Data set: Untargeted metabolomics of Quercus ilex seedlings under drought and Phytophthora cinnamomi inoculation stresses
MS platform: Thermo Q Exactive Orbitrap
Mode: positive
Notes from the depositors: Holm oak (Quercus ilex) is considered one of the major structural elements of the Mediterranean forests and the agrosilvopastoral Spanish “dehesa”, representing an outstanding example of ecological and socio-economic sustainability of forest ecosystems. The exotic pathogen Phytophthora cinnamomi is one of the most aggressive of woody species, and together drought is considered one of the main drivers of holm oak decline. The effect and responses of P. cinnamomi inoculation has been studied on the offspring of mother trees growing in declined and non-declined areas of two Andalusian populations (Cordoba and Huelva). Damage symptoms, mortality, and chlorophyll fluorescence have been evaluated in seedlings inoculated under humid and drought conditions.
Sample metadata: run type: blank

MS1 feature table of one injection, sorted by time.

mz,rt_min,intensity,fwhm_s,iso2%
281.1721,11.94,3.6e5,6,-
128.1431,11.95,4.3e5,16,-
340.9313,11.95,3.9e5,8,-
227.0885,11.95,3.8e5,4,-
159.0154,11.95,8.7e5,1,-
167.0644,11.95,4.4e5,14,-
227.9692,11.95,3.7e5,4,-
356.8575,11.96,4.5e5,12,-
206.0106,11.96,3.5e5,3,-
228.9781,11.96,4.0e5,3,-
504.8665,11.96,4.0e5,8,-
237.0739,11.96,3.8e5,7,-
96.0418,11.97,4.7e5,5,-
118.0859,11.97,4.1e5,2,-
87.9603,11.97,3.1e5,3,-
143.0381,11.98,5.2e5,30,-
554.4616,11.98,4.2e5,30,-
235.0096,11.98,4.0e5,10,-
173.0358,11.98,3.9e5,7,-
200.9735,11.98,3.3e5,4,-
76.0472,11.98,4.1e5,7,-
225.9994,11.98,3.8e5,2,-
393.2969,11.98,3.7e5,8,-
298.2816,11.98,3.3e5,3,-
140.9955,11.98,3.1e5,3,-
133.0394,11.99,8.1e5,9,-
487.3596,11.99,3.9e5,7,-
219.1740,11.99,3.6e5,2,-
267.1199,11.99,3.4e5,2,-
140.9614,11.99,3.2e5,3,-
302.9361,11.99,3.2e5,6,-
346.9568,11.99,3.1e5,3,-
619.5262,11.99,6.6e5,1,-
124.9756,11.99,4.9e5,94,-
104.1067,11.99,3.2e5,6,-
269.2084,11.99,3.1e5,3,-
159.9684,12.00,5.3e5,4,-
139.9876,12.01,4.2e5,5,-
187.0573,12.01,3.8e5,3,-
547.3984,12.01,9.2e5,2,-
